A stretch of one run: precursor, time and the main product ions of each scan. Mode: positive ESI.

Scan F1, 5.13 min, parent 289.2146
(113.0580, 7270)|(128.1089, 7455)|(140.1086, 7091)|(144.1036, 8724)|(146.1199, 7997)|(174.1029, 9999)|(187.0007, 6728)|(190.8742, 7455)|(193.9965, 6179)|(226.2537, 6001)|(227.0147, 3453)|(273.2191, 6001)|(287.0648, 7270).

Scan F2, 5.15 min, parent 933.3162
(273.3112, 6666)|(361.2368, 5713)|(396.9963, 5873)|(492.8912, 6347)|(547.3782, 5554)|(557.1432, 6032)|(558.2947, 4920)|(563.2194, 6507)|(563.2902, 5079)|(585.3038, 6666)|(634.1953, 7456)|(636.4023, 6347)|(652.1930, 5239)|(652.9658, 4601)|(653.3930, 4760)|(714.9796, 7300)|(719.6700, 7775)|(739.2805, 5079)|(745.3723, 5713)|(749.9814, 6032)|(755.4031, 4920)|(757.1380, 7456)|(757.2694, 4601)|(770.3375, 9999)|(781.6578, 7934)|(828.9335, 6347)|(845.8240, 4760)|(851.2385, 5239)|(864.5812, 7141)|(881.0553, 8093)|(888.6268, 5713)|(893.7003, 6032)|(894.2239, 4760)|(929.9899, 9202)|(930.3183, 7615)|(931.7629, 6032).

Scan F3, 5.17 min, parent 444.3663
(121.0655, 5497)|(131.0811, 5497)|(146.1124, 4834)|(148.8628, 1000)|(174.0161, 7331)|(198.9630, 833)|(201.0133, 5663)|(215.0942, 5829)|(243.8834, 9667)|(253.1474, 5497)|(263.2360, 5497)|(266.9070, 4332)|(338.9313, 4332)|(342.1779, 7165)|(353.0127, 6497)|(357.2120, 5000)|(359.0197, 6331)|(360.2236, 6497)|(374.1652, 5000)|(383.2663, 7331)|(386.0883, 2500)|(386.2799, 7829)|(393.1670, 9999)|(399.1720, 5999)|(402.2834, 5000)|(406.9389, 5497)|(414.9307, 6829)|(441.2499, 5497)|(442.2846, 8663).

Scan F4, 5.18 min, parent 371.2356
(95.0449, 5131)|(111.1288, 3628)|(139.0786, 3806)|(251.0052, 5043)|(256.1740, 531)|(261.0128, 3008)|(264.9954, 4514)|(265.1574, 3274)|(269.1812, 2744)|(301.0831, 2832)|(313.2066, 9999)|(317.1029, 3452)|(334.2069, 3186)|(353.2735, 3628)|(356.0695, 1150)|(369.1698, 3452).

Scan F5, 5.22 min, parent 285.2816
(92.1302, 1586)|(127.1106, 1748)|(138.8675, 610)|(169.9967, 1586)|(173.0750, 1830)|(193.9992, 1016)|(199.2005, 1544)|(209.1867, 1301)|(210.9669, 2276)|(225.1474, 1666)|(226.1309, 1748)|(247.2548, 1504)|(265.2510, 1870)|(267.8932, 651)|(268.3103, 1138)|(277.7078, 2398)|(283.2638, 1504)|(285.2815, 9999).

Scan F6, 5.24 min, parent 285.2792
(93.0705, 4685)|(107.0467, 3242)|(119.0899, 3693)|(125.1305, 630)|(135.1197, 4055)|(146.1245, 2973)|(149.1325, 3693)|(172.0763, 4233)|(172.1233, 2793)|(176.9848, 3964)|(181.1579, 810)|(187.0579, 5043)|(193.9992, 2973)|(196.0809, 2612)|(206.1844, 1892)|(208.0862, 2973)|(215.1148, 4865)|(216.2020, 3064)|(228.0473, 4594)|(229.2145, 3423)|(239.1148, 4143)|(242.8250, 630)|(244.1759, 1532)|(247.2455, 3332)|(253.0558, 3964)|(263.0070, 3784)|(266.2573, 2702)|(283.1466, 3154)|(283.2015, 3332)|(285.2809, 9999).

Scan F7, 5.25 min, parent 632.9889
(151.1076, 6811)|(190.0968, 8114)|(227.1256, 5942)|(236.1543, 6811)|(246.2264, 4926)|(259.0201, 5219)|(328.0869, 5361)|(329.1656, 4782)|(335.1793, 6957)|(359.6953, 4204)|(360.1143, 4204)|(363.8856, 4926)|(375.2295, 4782)|(381.2316, 7968)|(381.9158, 5361)|(390.9094, 5219)|(399.2399, 4782)|(402.0243, 9999)|(448.9351, 5073)|(455.2357, 4348)|(465.4362, 4492)|(473.3221, 5654)|(501.8566, 5942)|(507.0101, 5654)|(539.3251, 5219)|(542.9129, 4204)|(569.1909, 5507)|(593.1394, 5361)|(604.8777, 6957)|(606.7342, 8261)|(613.3256, 5942)|(614.3857, 5073)|(630.2372, 6230)|(630.2772, 4348)|(630.3484, 6230)|(630.4421, 4057).

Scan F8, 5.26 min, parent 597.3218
(102.0675, 3435)|(147.9948, 2070)|(158.0750, 2171)|(173.1326, 2323)|(177.1066, 2627)|(193.1215, 2374)|(209.8554, 2727)|(245.1376, 1919)|(253.8320, 1262)|(259.0745, 2474)|(259.1450, 1262)|(313.1937, 1869)|(321.8375, 2070)|(335.0371, 1616)|(353.2363, 1566)|(353.8238, 2020)|(359.6612, 1717)|(369.9467, 1919)|(408.9247, 1919)|(414.0638, 1767)|(418.9620, 1363)|(427.1486, 2727)|(439.2390, 2575)|(443.2144, 1919)|(453.6616, 2020)|(464.7923, 2323)|(482.2656, 1515)|(492.2330, 1616)|(503.3109, 1313)|(514.9184, 1767)|(543.2652, 1515)|(552.4883, 2020)|(583.3530, 1666)|(587.8391, 2020)|(595.3317, 6113)|(597.3250, 9999).

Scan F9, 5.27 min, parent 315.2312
(121.1028, 6392)|(135.0063, 8358)|(149.0571, 4423)|(172.1024, 7373)|(215.0505, 3768)|(245.0629, 5081)|(254.1777, 8521)|(256.1295, 6554)|(279.1390, 8028)|(295.9497, 6717)|(297.2247, 6554)|(305.1371, 7210)|(313.1851, 9999)|(313.2238, 6717).

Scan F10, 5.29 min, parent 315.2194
(88.9396, 7533)|(105.0710, 4659)|(106.0525, 5481)|(125.0993, 9999)|(137.0489, 5343)|(169.8126, 2191)|(179.1758, 822)|(201.0868, 1507)|(207.0293, 7533)|(212.0957, 5481)|(216.1259, 5754)|(219.1764, 3152)|(223.0530, 4383)|(224.0737, 5481)|(225.1563, 3288)|(240.1283, 1780)|(242.8342, 2330)|(255.1305, 3837)|(264.1733, 5070)|(267.0372, 4110)|(268.2679, 4659)|(279.2421, 7263).

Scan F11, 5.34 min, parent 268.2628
(105.0261, 2046)|(109.0990, 2091)|(131.0036, 2500)|(154.0771, 1682)|(197.0490, 1817)|(211.0650, 1045)|(221.0275, 1954)|(223.0499, 1682)|(236.9959, 1590)|(251.2070, 2590)|(266.1370, 1500)|(266.3351, 364)|(268.2598, 9999).

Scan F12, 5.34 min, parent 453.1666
(181.0747, 1232)|(221.0837, 543)|(228.2846, 942)|(265.2190, 1992)|(280.0739, 2065)|(309.2038, 1087)|(312.1257, 1268)|(314.9978, 906)|(358.0023, 1268)|(363.9195, 1557)|(393.3027, 4167)|(394.3201, 1268)|(409.2627, 1957)|(413.3836, 1087)|(451.1935, 2029)|(451.2569, 688)|(451.3034, 978)|(453.1661, 9999).

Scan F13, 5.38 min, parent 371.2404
(151.0391, 1136)|(207.1715, 790)|(208.1580, 815)|(230.0865, 1037)|(251.0590, 1160)|(253.1698, 395)|(255.0959, 1284)|(268.2653, 9999)|(269.2677, 3283)|(270.2666, 864)|(310.2437, 1260)|(311.2371, 987)|(325.9852, 568)|(371.2417, 4838).

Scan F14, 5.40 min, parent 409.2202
(153.0957, 2610)|(177.9207, 3166)|(179.1093, 2610)|(225.0311, 2671)|(269.9853, 2795)|(278.1359, 2484)|(286.8962, 1987)|(289.0949, 2671)|(300.1139, 2732)|(300.9212, 1615)|(312.9352, 2856)|(321.2239, 2732)|(321.9698, 2422)|(322.0376, 931)|(324.1231, 2484)|(351.2644, 3291)|(364.1288, 3230)|(365.1472, 2049)|(373.2524, 2484)|(385.1000, 1802)|(390.2802, 1802)|(391.2913, 2174)|(407.1602, 2112)|(407.1883, 1428)|(407.2320, 4409)|(407.3168, 2112)|(409.2208, 9999).

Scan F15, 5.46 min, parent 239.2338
(99.0461, 4270)|(115.0333, 4062)|(161.1398, 4270)|(176.9715, 2500)|(214.8784, 3020)|(221.0424, 4582)|(222.1533, 2396)|(223.7847, 4375)|(237.1124, 9999).

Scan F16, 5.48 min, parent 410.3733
(109.1053, 4274)|(114.0918, 3723)|(140.0638, 2413)|(145.8961, 2069)|(231.1230, 4414)|(241.0574, 1999)|(244.9508, 3103)|(256.9329, 3171)|(259.1643, 2759)|(267.2324, 2483)|(287.0546, 1999)|(295.1287, 2827)|(318.1423, 2690)|(323.2386, 4758)|(333.6508, 3447)|(334.1745, 759)|(355.1841, 3242)|(357.6751, 2413)|(373.1153, 3310)|(376.3205, 1723)|(393.3534, 2690)|(397.2303, 3518)|(407.1922, 2207)|(408.1928, 2275)|(410.3787, 9999).

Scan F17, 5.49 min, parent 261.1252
(161.9848, 4823)|(169.0199, 1294)|(187.1178, 3765)|(193.0386, 5412)|(207.1399, 4001)|(225.1922, 7058)|(240.9987, 4823)|(243.2314, 4590)|(257.2488, 3882)|(259.0774, 5059)|(259.1696, 9999).

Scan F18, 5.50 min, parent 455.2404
(105.0731, 1925)|(182.1155, 1737)|(185.0438, 1597)|(191.0860, 2065)|(223.1662, 2159)|(267.0700, 1080)|(277.0915, 2301)|(278.1858, 2065)|(285.2840, 1503)|(293.2004, 1033)|(305.0991, 1925)|(319.1799, 1597)|(320.9993, 2253)|(321.9913, 1971)|(335.2233, 1315)|(361.9334, 1267)|(367.6577, 2629)|(370.1729, 1455)|(376.1972, 1455)|(389.3885, 2207)|(393.2267, 1409)|(395.2499, 2956)|(397.2663, 1080)|(406.1891, 2207)|(414.9232, 1315)|(418.2092, 2347)|(423.3078, 1174)|(424.0862, 2065)|(431.2679, 1925)|(435.2653, 1267)|(437.3105, 1597)|(439.3771, 892)|(446.2408, 1971)|(453.1689, 1503)|(453.3442, 2113)|(455.2341, 9999).

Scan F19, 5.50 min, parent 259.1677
(116.9625, 7550)|(147.0113, 7754)|(165.0821, 7142)|(173.1013, 9795)|(219.1412, 7754)|(223.0502, 8979)|(241.1596, 9999)|(241.2029, 1020)|(257.0986, 8571)|(257.1755, 4693)|(257.2569, 7550).

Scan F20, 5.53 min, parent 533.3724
(209.0116, 9999)|(217.1248, 5000)|(222.1504, 7593)|(231.9437, 8332)|(249.0072, 6109)|(297.2076, 7406)|(297.2385, 5557)|(318.7994, 7593)|(347.2142, 7406)|(355.1916, 8520)|(357.0129, 7593)|(360.8701, 6479)|(362.9182, 6109)|(376.1699, 5369)|(377.1741, 6853)|(393.2344, 4260)|(397.2740, 8520)|(399.2081, 8145)|(412.6761, 3148)|(454.3614, 6479)|(458.9629, 5926)|(471.8685, 5000)|(487.8761, 5369)|(490.1778, 3703)|(495.2756, 3518)|(500.2751, 8332)|(505.1164, 7963)|(519.5079, 8702)|(529.7319, 7593)|(531.2399, 9625)|(531.3120, 4445)|(531.3680, 6296)|(533.3767, 6109).

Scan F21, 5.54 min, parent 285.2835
(153.1351, 5244)|(171.1013, 3525)|(216.1962, 4426)|(237.2198, 3195)|(241.9636, 2788)|(245.1471, 2622)|(245.9673, 2705)|(247.1266, 2788)|(247.2486, 3361)|(256.2666, 492)|(279.7645, 2951)|(283.1500, 2131)|(283.2896, 3032)|(285.2811, 9999).

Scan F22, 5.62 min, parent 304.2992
(161.1248, 5844)|(203.0389, 5322)|(212.2448, 6362)|(223.0621, 6103)|(262.9684, 5844)|(288.1989, 2856)|(301.2977, 4284)|(302.0512, 5195)|(304.2963, 9999).

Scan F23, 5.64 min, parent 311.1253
(123.9822, 1999)|(133.9702, 2292)|(135.1151, 1756)|(136.1094, 975)|(142.8164, 1463)|(142.9437, 2976)|(147.0836, 1950)|(148.1281, 2488)|(221.1520, 1950)|(235.1340, 2195)|(240.0760, 2439)|(242.1154, 2732)|(255.9928, 293)|(259.8665, 2048)|(262.7941, 488)|(275.2031, 2292)|(278.7137, 1219)|(295.2314, 1317)|(309.1301, 2146)|(309.1385, 1805)|(309.1604, 1805)|(311.1259, 9999).

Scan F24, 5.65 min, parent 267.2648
(183.0028, 3303)|(206.0216, 3027)|(223.1393, 3393)|(227.0567, 3393)|(227.1647, 4311)|(247.1798, 3027)|(265.0961, 4128)|(265.1719, 9999)|(267.2664, 3120).

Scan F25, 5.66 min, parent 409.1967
(159.0852, 4030)|(195.1292, 3359)|(202.0929, 3359)|(207.1802, 2612)|(240.9526, 2462)|(259.0460, 3134)|(322.9419, 3283)|(331.1765, 2462)|(347.1959, 1791)|(350.3401, 2387)|(364.8850, 3879)|(366.1749, 2164)|(367.1046, 3730)|(371.0733, 2313)|(375.2675, 2164)|(379.1636, 4851)|(402.9029, 5073)|(407.2367, 3657)|(407.2809, 1642)|(409.1982, 9999).

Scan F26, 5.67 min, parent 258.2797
(120.8950, 2236)|(129.9783, 2456)|(175.9644, 482)|(201.0023, 2368)|(241.1194, 1710)|(241.1874, 1535)|(241.2647, 746)|(243.2036, 351)|(243.2285, 1666)|(258.2772, 9999).

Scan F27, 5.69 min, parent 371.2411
(109.1053, 3813)|(142.0350, 5253)|(156.9661, 4746)|(171.0936, 2712)|(206.0016, 2712)|(228.1315, 4406)|(231.0898, 2203)|(232.2803, 847)|(235.0425, 2966)|(247.1204, 5000)|(255.2345, 5424)|(259.0779, 2373)|(271.1245, 1017)|(279.1524, 3645)|(281.9023, 2033)|(286.9569, 2541)|(292.1891, 2627)|(299.1562, 2627)|(311.1265, 6103)|(311.2020, 4067)|(312.1401, 3220)|(313.1923, 2373)|(313.9781, 3305)|(329.1043, 2457)|(330.1630, 5253)|(331.9083, 3051)|(336.3171, 3051)|(342.1635, 847)|(349.1452, 3220)|(351.2419, 3388)|(352.9298, 678)|(354.3295, 4492)|(368.4288, 2795)|(369.0949, 3134)|(371.2434, 9999).

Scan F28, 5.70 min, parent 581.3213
(145.1039, 5258)|(168.1079, 5126)|(228.1285, 5639)|(232.9632, 4231)|(257.1052, 6284)|(259.1227, 3718)|(287.9691, 2949)|(295.0194, 4101)|(304.9669, 3462)|(314.9663, 3718)|(343.1250, 3462)|(370.0119, 7821)|(379.1750, 5126)|(418.1317, 4101)|(421.1975, 2820)|(421.2588, 2949)|(428.2600, 2820)|(430.2309, 4614)|(439.2184, 3718)|(443.6589, 7563)|(448.1260, 4743)|(485.2993, 3076)|(489.1034, 3589)|(493.0681, 5126)|(495.0720, 4870)|(502.9674, 4743)|(521.1922, 4231)|(523.3343, 4870)|(525.2299, 5000)|(537.1644, 3462)|(540.1575, 3332)|(564.1362, 4357)|(565.3414, 4231)|(579.2150, 4743)|(579.3060, 5385)|(579.3462, 9999).

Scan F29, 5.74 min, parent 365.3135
(156.8690, 1710)|(206.1673, 2280)|(232.0711, 1710)|(234.0885, 2106)|(246.1203, 1096)|(246.8984, 2018)|(305.1130, 1974)|(309.1972, 1184)|(323.1851, 1360)|(325.1558, 1492)|(326.1470, 1886)|(333.1676, 1930)|(347.1328, 1096)|(349.2011, 965)|(363.1801, 1798)|(363.2190, 1448)|(363.7909, 1492)|(365.3182, 9999).

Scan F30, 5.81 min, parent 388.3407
(109.0969, 2147)|(167.0335, 3130)|(222.1058, 4111)|(226.0889, 1778)|(263.1198, 1963)|(268.7537, 1902)|(269.2463, 2575)|(269.9557, 2822)|(283.2905, 798)|(291.1624, 1902)|(294.2779, 920)|(301.1799, 2086)|(308.0571, 2208)|(320.9775, 2270)|(323.2134, 2392)|(342.9330, 2822)|(348.1602, 2514)|(349.0780, 1963)|(373.8419, 2822)|(386.1510, 675)|(386.2605, 2575)|(386.3817, 1656)|(388.3394, 9999).

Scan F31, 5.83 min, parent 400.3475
(107.0858, 1482)|(111.1184, 864)|(118.8575, 1420)|(125.0213, 1821)|(134.9924, 1111)|(162.0961, 1821)|(168.0587, 1636)|(181.0479, 1357)|(193.0606, 1450)|(218.9318, 1512)|(223.9961, 1080)|(237.2043, 586)|(255.2321, 987)|(267.1899, 1512)|(276.2635, 864)|(281.2424, 3735)|(282.2530, 957)|(292.7504, 1235)|(293.8741, 1019)|(299.8361, 154)|(314.9978, 833)|(331.0927, 833)|(332.9384, 710)|(357.7275, 1789)|(358.1492, 1327)|(358.9142, 1080)|(368.2299, 1266)|(379.6670, 1142)|(381.2391, 1173)|(384.9864, 1173)|(392.6581, 1019)|(393.1986, 1357)|(398.3375, 1111)|(400.3432, 9999).

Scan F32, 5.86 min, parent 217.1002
(79.0773, 7271)|(157.0682, 7455)|(160.1258, 6181)|(164.9974, 9999)|(166.1036, 8180)|(170.1419, 2181)|(171.9874, 2908)|(178.0107, 7820)|(187.9679, 9094)|(215.0095, 5817).

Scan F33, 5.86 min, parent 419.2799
(233.1361, 5615)|(258.0631, 3837)|(295.9598, 3837)|(302.0230, 7532)|(310.9278, 4932)|(323.1846, 2877)|(328.1695, 1644)|(353.0116, 3563)|(365.1429, 4658)|(365.4472, 2740)|(365.7706, 1918)|(371.1799, 2877)|(373.7263, 5615)|(375.2476, 5341)|(377.9626, 5067)|(390.0910, 2877)|(403.3217, 1644)|(417.2645, 9999).

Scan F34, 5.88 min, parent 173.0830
(130.0351, 5470)|(132.0105, 6790)|(140.9507, 7544)|(148.0166, 6227)|(150.0087, 7359)|(158.9771, 7359)|(171.0648, 9999)|(171.1406, 7359).

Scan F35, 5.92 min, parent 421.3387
(96.1014, 534)|(145.0152, 1990)|(151.1101, 1650)|(209.0606, 2524)|(282.9090, 777)|(283.2204, 1844)|(296.2924, 1942)|(297.2920, 2330)|(303.0515, 291)|(306.9895, 1650)|(311.1985, 2136)|(316.1188, 1456)|(319.2829, 1213)|(338.0749, 2427)|(339.2139, 1699)|(348.8925, 1601)|(356.1938, 1650)|(357.6752, 2379)|(361.2786, 1748)|(363.3620, 1942)|(368.0393, 1990)|(375.2712, 2185)|(375.6684, 2281)|(382.2115, 1116)|(403.2863, 1893)|(416.1482, 1456)|(419.2393, 2136)|(421.3396, 9999).

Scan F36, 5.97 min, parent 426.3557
(101.0427, 1692)|(105.0730, 2102)|(142.9329, 2204)|(156.0026, 2051)|(162.0304, 2307)|(179.1491, 1846)|(198.7653, 1640)|(238.1617, 2153)|(240.0512, 1640)|(245.0661, 1846)|(271.9442, 2102)|(302.9163, 1692)|(305.1371, 1692)|(307.1916, 2461)|(307.2608, 2563)|(324.3272, 2512)|(335.3360, 1948)|(336.0178, 1794)|(339.2761, 1640)|(346.2692, 2051)|(355.8820, 1948)|(357.1483, 1999)|(365.9118, 1692)|(369.2083, 2102)|(371.3490, 1794)|(374.0846, 2153)|(375.1670, 1589)|(384.7407, 2256)|(386.1863, 1897)|(387.0981, 1640)|(387.2117, 1640)|(388.1874, 2051)|(402.2238, 2153)|(409.3113, 1692)|(411.3592, 2153)|(426.3575, 9999).

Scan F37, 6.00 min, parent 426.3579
(95.0856, 2771)|(144.1751, 2702)|(154.0944, 2433)|(184.9082, 2364)|(219.7570, 676)|(233.9451, 2771)|(264.1958, 946)|(287.1994, 2027)|(297.2074, 2162)|(307.2646, 1892)|(308.2701, 2364)|(309.2353, 946)|(314.0766, 2297)|(328.9632, 3784)|(368.2985, 3039)|(377.8969, 1284)|(382.8884, 2500)|(383.8743, 2634)|(385.1074, 2500)|(389.2582, 2433)|(393.6920, 1756)|(395.9895, 1149)|(426.3588, 9999).

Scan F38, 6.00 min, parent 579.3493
(131.0765, 5781)|(147.0786, 3613)|(168.1026, 5663)|(171.1116, 6025)|(176.0381, 5419)|(177.1171, 5058)|(193.9797, 4216)|(221.1281, 4216)|(243.1412, 4699)|(249.1452, 3613)|(267.1151, 4819)|(268.1634, 6142)|(278.9493, 2289)|(294.2163, 4577)|(330.0867, 4216)|(358.1491, 3735)|(363.2061, 4216)|(399.2873, 3374)|(401.0588, 8315)|(404.1055, 2771)|(405.9519, 3613)|(421.2093, 3855)|(421.2460, 4699)|(487.9768, 3374)|(491.8310, 3977)|(514.1371, 3493)|(517.7489, 6025)|(519.3260, 2890)|(536.8180, 4938)|(563.3560, 4338)|(575.3079, 6386)|(576.3060, 3493)|(577.3311, 9999)|(577.3682, 4096)|(579.3554, 7226).

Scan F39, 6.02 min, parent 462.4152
(99.0065, 2822)|(109.0970, 3628)|(136.9208, 2500)|(210.1842, 3305)|(219.1205, 3225)|(222.1000, 4677)|(255.2036, 2661)|(262.9811, 2741)|(284.9847, 3386)|(291.1422, 3305)|(340.9276, 3064)|(351.2195, 2903)|(356.3568, 4274)|(376.1660, 806)|(376.9847, 3305)|(377.2050, 3225)|(400.3740, 2903)|(400.9675, 2500)|(402.8946, 2661)|(407.6742, 3064)|(425.0677, 726)|(425.3244, 2339)|(425.8951, 2580)|(427.7041, 3466)|(437.1353, 2339)|(459.2571, 3466)|(460.2599, 4113)|(462.4118, 9999).

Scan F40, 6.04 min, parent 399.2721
(124.9191, 448)|(125.1328, 1345)|(126.9784, 2466)|(155.0026, 1749)|(179.0161, 1793)|(204.8720, 2018)|(218.9203, 583)|(224.8341, 807)|(239.7831, 762)|(270.9836, 1390)|(284.1556, 269)|(293.8481, 538)|(296.2932, 3452)|(296.8956, 1390)|(297.2901, 1704)|(312.1964, 852)|(337.1352, 1211)|(339.1113, 2242)|(339.2029, 1929)|(348.1531, 1838)|(348.8776, 493)|(356.1589, 3811)|(356.2239, 807)|(357.0996, 1704)|(357.1512, 1166)|(357.1594, 1479)|(359.2690, 1121)|(386.6912, 1659)|(397.3217, 538)|(399.2694, 9999).

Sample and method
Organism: Homo sapiens
Acquired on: maXis
Sample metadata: method: electrospray ionization (positive), C18 reverse phase, maXis Impact; extract: ethanol-water (1:1); material: skin swab; clinical group: healthy
Project: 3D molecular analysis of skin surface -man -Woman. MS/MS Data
